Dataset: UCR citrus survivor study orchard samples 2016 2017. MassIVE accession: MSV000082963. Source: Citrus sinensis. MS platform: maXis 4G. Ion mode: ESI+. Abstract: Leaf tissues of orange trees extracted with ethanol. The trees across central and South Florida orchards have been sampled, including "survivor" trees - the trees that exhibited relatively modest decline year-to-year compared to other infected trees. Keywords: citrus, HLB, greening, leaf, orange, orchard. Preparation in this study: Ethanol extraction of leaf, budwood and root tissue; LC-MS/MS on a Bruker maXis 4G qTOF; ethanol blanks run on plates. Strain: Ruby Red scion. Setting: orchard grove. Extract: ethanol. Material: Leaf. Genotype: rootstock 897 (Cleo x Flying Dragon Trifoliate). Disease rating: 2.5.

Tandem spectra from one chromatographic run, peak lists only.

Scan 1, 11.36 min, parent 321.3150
321.3162:100,
319.2137:7,
309.9007:4,
304.3053:6,
303.3113:5,
301.0401:6,
300.0717:13,
297.8458:6,
296.8342:7,
281.0134:9,
262.8620:7,
215.0522:10,
208.8955:6,
193.9733:13,
193.1291:5,
183.1499:14,
135.1190:6,
123.1153:7,
99.0816:6,
95.0847:16,
94.8918:10,
81.0683:8

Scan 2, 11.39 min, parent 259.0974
259.0938:100,
244.0696:4,
241.0815:6,
229.0792:4,
229.0453:16,
229.0151:4,
228.0420:6,
227.0696:7,
223.0781:4,
217.0455:4,
216.9212:4,
213.0499:5,
205.0454:9,
201.0522:7,
200.1231:4,
190.0593:6,
189.0524:8,
187.1243:4,
173.0584:4,
171.0816:8,
144.0049:6,
78.9307:4

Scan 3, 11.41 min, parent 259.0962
259.0971:100,
253.9006:17,
252.9560:8,
244.0716:9,
243.0592:21,
234.8968:9,
231.0626:16,
229.0513:28,
228.0769:11,
227.0649:14,
219.0914:11,
217.8481:8,
217.0513:24,
205.0477:18,
197.1354:7,
195.0174:9,
189.0518:10,
171.0782:7,
161.0580:9,
155.0855:10,
138.1250:10,
110.0555:9

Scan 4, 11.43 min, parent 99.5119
99.5132:100,
97.0100:59,
85.3444:35

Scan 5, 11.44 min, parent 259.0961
259.0981:100,
257.2718:7,
251.9302:4,
244.9021:6,
244.0658:4,
236.8930:4,
235.8908:4,
230.0547:7,
229.0407:5,
216.8472:6,
215.8890:7,
213.0524:4,
205.0552:4,
205.0138:7,
197.8768:4,
188.1182:5,
184.0540:5,
181.8779:4,
172.0772:8,
162.0267:4,
141.9790:7,
90.9774:6

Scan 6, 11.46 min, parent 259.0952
259.0938:100,
256.8712:9,
255.9050:12,
253.9073:20,
231.0979:12,
231.0687:14,
230.0431:13,
229.0522:20,
228.0056:10,
223.1668:14,
217.0443:14,
212.8753:11,
205.0457:10,
201.0588:12,
199.0755:10,
197.9593:12,
166.8193:14,
149.8712:11,
149.0251:15,
132.0708:17,
131.0498:12,
119.9595:12

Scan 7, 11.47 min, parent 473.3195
473.3228:100,
471.3525:13,
431.2677:13,
429.0172:11,
417.2539:58,
385.7806:18,
361.1967:58,
359.4131:10,
337.0933:9,
306.1288:9,
305.1122:8,
305.0668:10,
304.9952:9,
251.0262:8,
249.0671:36,
232.1028:9,
213.1144:9,
194.9072:11,
173.0286:11,
162.9089:10,
140.0322:8,
81.0708:10

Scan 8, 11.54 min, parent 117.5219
103.9350:100,
76.9338:74

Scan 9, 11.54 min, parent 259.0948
259.0986:100,
253.9053:13,
244.0739:8,
234.9401:7,
233.1054:6,
229.9340:9,
229.0538:16,
227.0594:6,
217.0503:11,
217.0153:7,
213.0777:6,
212.8772:9,
205.0116:7,
203.0692:12,
198.0674:6,
190.1217:6,
189.0542:8,
177.0605:12,
147.0941:6,
134.0724:7,
90.9749:7,
83.0778:8

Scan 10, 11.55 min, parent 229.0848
229.0876:100,
214.0575:9,
213.0585:12,
212.9190:7,
211.1929:4,
211.0776:5,
204.9944:6,
187.0854:5,
187.0412:14,
186.9433:7,
181.9805:8,
181.9570:5,
176.0485:6,
175.0405:14,
169.0726:10,
167.0823:5,
163.9671:7,
160.0517:6,
159.9440:7,
141.0733:9,
129.9664:6,
119.9755:11

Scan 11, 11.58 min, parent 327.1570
327.1612:100,
325.3034:15,
308.2499:16,
297.1105:23,
296.1538:17,
293.1956:15,
284.9113:19,
284.8094:14,
284.2965:60,
279.9082:22,
271.0980:33,
261.8932:87,
256.1508:15,
255.0641:19,
243.8858:20,
241.0528:14,
239.0714:27,
238.8917:14,
235.8890:19,
234.9906:14,
210.9010:18,
183.0819:22

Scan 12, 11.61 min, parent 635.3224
635.3221:100,
615.6324:6,
602.7635:6,
563.3024:14,
562.2651:8,
561.2913:8,
547.2592:7,
546.6654:5,
519.1616:5,
461.2344:9,
460.2111:7,
448.6809:5,
446.2228:5,
435.2400:9,
433.2439:6,
398.8622:8,
340.2231:7,
312.1551:8,
311.1306:5,
133.0837:5,
124.8793:6,
118.9723:5

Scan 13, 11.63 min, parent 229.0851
229.0881:100,
214.0614:9,
213.1742:5,
213.0493:16,
190.0698:5,
189.0913:5,
188.0700:5,
187.0699:5,
184.8921:5,
183.0794:9,
182.9741:7,
181.9758:4,
175.0385:14,
170.0756:12,
163.9595:5,
148.9439:5,
148.0749:6,
147.0417:4,
129.0713:5,
125.0935:4,
120.9723:7,
92.9442:7

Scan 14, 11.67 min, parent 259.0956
259.0962:100,
252.9454:13,
243.0709:7,
231.0951:8,
229.0639:9,
229.0378:15,
226.0505:8,
212.8804:6,
205.0556:11,
204.0938:7,
203.0335:7,
202.0249:11,
189.0536:9,
184.0753:10,
177.0532:14,
171.1007:9,
167.0521:8,
159.0480:8,
135.0793:10,
126.9751:8,
115.9642:8,
90.9769:8

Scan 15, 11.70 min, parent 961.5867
961.5844:100,
954.7283:6,
915.8605:7,
872.4098:5,
850.6374:5,
799.5417:8,
746.9055:6,
737.5378:16,
736.5253:8,
684.0706:6,
683.4177:5,
683.3550:16,
681.3557:13,
618.5078:7,
616.5163:12,
509.0151:6,
365.1145:10,
337.2592:5,
270.8392:5,
175.9811:5,
145.0514:6,
140.0675:6

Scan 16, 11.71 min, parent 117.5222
113.0483:100,
112.9507:70,
107.0226:76,
104.9368:45,
76.9312:76

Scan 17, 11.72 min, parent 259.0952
259.0987:100,
253.9031:5,
252.9510:6,
241.1423:8,
233.1697:9,
231.8560:5,
231.0584:9,
229.0542:25,
227.0608:8,
225.0565:8,
219.0468:6,
218.8836:8,
217.0866:6,
217.0616:11,
206.9619:9,
203.0721:6,
201.0591:5,
189.0566:6,
177.0534:7,
177.0305:5,
159.0770:7,
90.9729:6

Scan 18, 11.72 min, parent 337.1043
337.1038:100,
335.1169:32,
318.1837:13,
311.8700:62,
308.8981:19,
304.3116:17,
298.3180:25,
262.8167:23,
254.2491:19,
252.8953:24,
209.1159:12,
194.0101:19,
164.8722:24,
117.0664:21,
114.9382:25,
88.0736:44

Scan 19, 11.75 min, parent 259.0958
259.0933:100,
253.9011:10,
244.0693:9,
242.9492:6,
237.9051:11,
235.8895:6,
234.8956:6,
232.9255:7,
229.0491:17,
228.8951:6,
226.9009:5,
226.0583:12,
218.8773:5,
217.0457:7,
213.8803:6,
213.0576:5,
187.0784:7,
173.0559:8,
170.0612:6,
153.9815:6,
150.0597:4,
139.9749:8

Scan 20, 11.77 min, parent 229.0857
229.0868:100,
213.0501:6,
211.1269:8,
211.0789:8,
206.9962:8,
201.0917:8,
186.9799:11,
184.8895:9,
182.9424:7,
181.9745:12,
181.9491:5,
178.0578:7,
175.0404:22,
161.0741:7,
159.0395:8,
155.9763:8,
153.0647:5,
145.9547:7,
119.9729:6,
111.0798:6,
90.9772:8,
83.0194:7

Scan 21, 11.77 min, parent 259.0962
259.0975:100,
256.8923:9,
253.9030:12,
241.1177:9,
240.1833:10,
234.9215:5,
230.8841:6,
230.0478:14,
229.0499:10,
228.8907:8,
228.0736:7,
227.0680:11,
226.0619:6,
215.0211:10,
213.0507:7,
207.0448:6,
205.0488:15,
203.0736:7,
203.0402:7,
201.0552:22,
153.0530:8,
144.0814:8

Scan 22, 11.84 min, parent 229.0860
229.0876:100,
214.0623:14,
213.0507:14,
213.0277:8,
211.0824:17,
201.0886:5,
197.0585:6,
188.0389:10,
186.9766:7,
186.9534:8,
184.8865:8,
181.9715:8,
176.0464:10,
175.1459:10,
175.0359:13,
174.0998:7,
162.0902:8,
159.0397:7,
140.0652:4,
119.9669:10,
94.9393:7

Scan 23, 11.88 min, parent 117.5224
76.9351:100

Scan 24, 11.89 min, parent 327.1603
327.1594:100,
325.3287:19,
281.9012:21,
280.9010:26,
279.9026:32,
271.0962:27,
263.8880:26,
262.9026:18,
261.8925:26,
253.0873:19,
243.8882:19,
241.0436:12,
240.0708:15,
239.0799:18,
236.9036:12,
235.8958:17,
233.9027:15,
205.8892:11,
181.9049:12,
158.9655:23,
157.9816:16,
115.9659:12

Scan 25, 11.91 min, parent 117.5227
115.9612:100,
100.1147:91,
94.9453:100,
76.9318:74

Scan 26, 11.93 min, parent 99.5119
98.0081:26,
97.0082:100,
88.0044:26

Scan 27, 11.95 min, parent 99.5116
99.5112:79,
98.0090:40,
97.0090:100,
90.5062:19

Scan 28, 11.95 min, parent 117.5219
76.9332:100,
74.9346:32

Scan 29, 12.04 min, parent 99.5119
98.0062:31,
97.0085:100,
88.0782:43,
88.0050:35

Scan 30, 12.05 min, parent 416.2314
410.2130:23,
335.1564:35,
333.1522:26,
332.1534:46,
311.0253:18,
298.1028:15,
287.1227:42,
286.1223:100,
261.2190:43,
261.0988:14,
233.2272:16,
225.0410:14,
214.1012:14,
190.9915:15,
183.0531:15,
123.1150:23,
121.1016:25,
97.0995:16,
95.0817:15,
93.0683:32,
81.0669:15,
79.0529:39
